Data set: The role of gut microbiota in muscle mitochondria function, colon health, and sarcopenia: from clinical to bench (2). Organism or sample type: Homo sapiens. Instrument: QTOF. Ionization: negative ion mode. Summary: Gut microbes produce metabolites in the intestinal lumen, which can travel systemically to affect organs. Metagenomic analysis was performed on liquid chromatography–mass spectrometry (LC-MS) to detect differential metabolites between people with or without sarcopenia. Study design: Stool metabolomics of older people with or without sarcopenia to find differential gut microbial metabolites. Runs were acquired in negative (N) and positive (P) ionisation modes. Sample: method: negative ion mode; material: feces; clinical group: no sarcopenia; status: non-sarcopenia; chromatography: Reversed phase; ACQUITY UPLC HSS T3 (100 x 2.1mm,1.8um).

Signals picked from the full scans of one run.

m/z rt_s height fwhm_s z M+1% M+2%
433.106 51 3.7e2 2 - - -
476.187 51 3.6e2 2 - - -
429.122 51 3.6e2 2 - - -
362.112 51 3.6e2 2 - - -
98.061 51 3.5e2 4 - - -
113.989 51 3.1e2 3 - - -
312.094 51 3.1e2 2 - - -
206.067 51 2.9e2 2 - - -
192.056 51 2.5e2 2 - - -
85.030 51 1.3e3 9 - - -
86.025 51 1.3e3 2 - - -
159.030 51 1.2e3 3 - - -
301.104 51 1.0e3 3 - - -
206.997 51 9.5e2 3 - - -
195.078 51 9.1e2 3 - - -
274.093 51 8.6e2 3 - - -
222.992 51 8.3e2 3 - - -
198.040 51 8.0e2 5 - - -
115.041 51 7.4e2 3 - - -
173.046 51 7.2e2 5 - - -
232.083 51 7.2e2 5 - - -
359.075 51 7.1e2 3 - - -
446.140 51 6.9e2 4 - - -
322.095 51 6.7e2 2 - - -
219.051 51 6.7e2 4 - - -
215.057 51 6.7e2 4 - - -
294.085 51 6.6e2 4 - - -
315.082 51 6.4e2 2 - - -
289.057 51 6.1e2 3 - - -
195.034 51 6.0e2 2 - - -
197.016 51 5.7e2 3 - - -
143.036 51 5.5e2 10 - - -
375.108 51 5.4e2 3 - - -
182.997 51 5.4e2 3 - - -
495.180 51 5.4e2 3 - - -
274.058 51 5.3e2 5 - - -
276.073 51 4.9e2 11 - - -
955.968 51 4.5e2 9 - - -
383.117 51 4.4e2 4 - - -
145.051 51 4.3e2 4 - - -
239.104 51 4.0e2 2 - - -
144.031 51 3.7e2 4 - - -
228.052 51 3.7e2 20 - - -
124.041 51 3.5e2 2 - - -
222.008 51 3.2e2 4 - - -
257.076 52 6.4e2 5 - - -
126.057 52 5.2e2 9 - - -
137.025 52 5.2e2 3 - - -
228.098 52 4.4e2 9 - - -
318.084 52 4.3e2 2 - - -
99.046 52 4.2e2 4 - - -
232.046 52 4.1e2 2 - - -
356.085 52 6.5e2 6 - - -
100.077 52 6.4e2 9 - - -
386.100 52 5.2e2 3 - - -
222.043 52 5.1e2 12 - - -
282.064 52 4.2e2 4 - - -
272.992 52 2.9e2 3 - - -
386.094 53 5.9e2 4 - - -
407.080 53 3.4e2 3 - - -
303.023 53 7.5e2 5 - - -
300.045 53 5.1e2 5 - - -
180.032 53 4.9e2 12 - - -
375.064 53 3.9e2 5 - - -
260.032 54 6.5e2 7 - - -
360.061 54 5.4e2 4 - - -
219.978 54 5.2e2 12 - - -
369.956 54 7.1e2 2 - - -
356.978 54 3.0e2 7 - - -
342.024 55 3.4e2 5 - - -
315.004 55 5.2e2 10 - - -
413.113 55 3.0e2 3 - - -
146.966 56 1.2e3 14 - - -
122.025 56 7.5e2 5 - - -
402.035 56 3.6e2 8 - - -
261.078 56 3.4e2 6 - - -
344.979 56 3.2e2 5 - - -
290.960 56 1.0e3 5 - - -
326.936 56 9.6e2 5 - - -
322.022 56 7.7e2 6 - - -
328.934 56 6.9e2 3 - - -
316.065 56 3.9e2 3 - - -
291.966 56 3.5e2 3 - - -
362.913 57 8.1e2 5 - - -
364.909 57 7.4e2 5 - - -
154.051 57 4.9e2 7 - - -
82.954 57 3.3e2 4 - - -
78.035 57 4.7e2 5 - - -
292.957 57 3.5e2 3 - - -
252.053 58 6.1e2 4 - - -
188.019 58 5.7e2 5 - - -
227.115 58 4.6e2 2 - - -
222.991 58 4.6e2 5 - - -
225.040 58 4.3e2 3 - - -
311.088 58 4.0e2 4 - - -
97.960 58 3.4e2 4 - - -
194.928 59 4.9e2 15 - - -
175.074 59 4.4e2 3 - - -
137.025 59 4.3e2 8 - - -
186.077 59 3.4e2 12 - - -
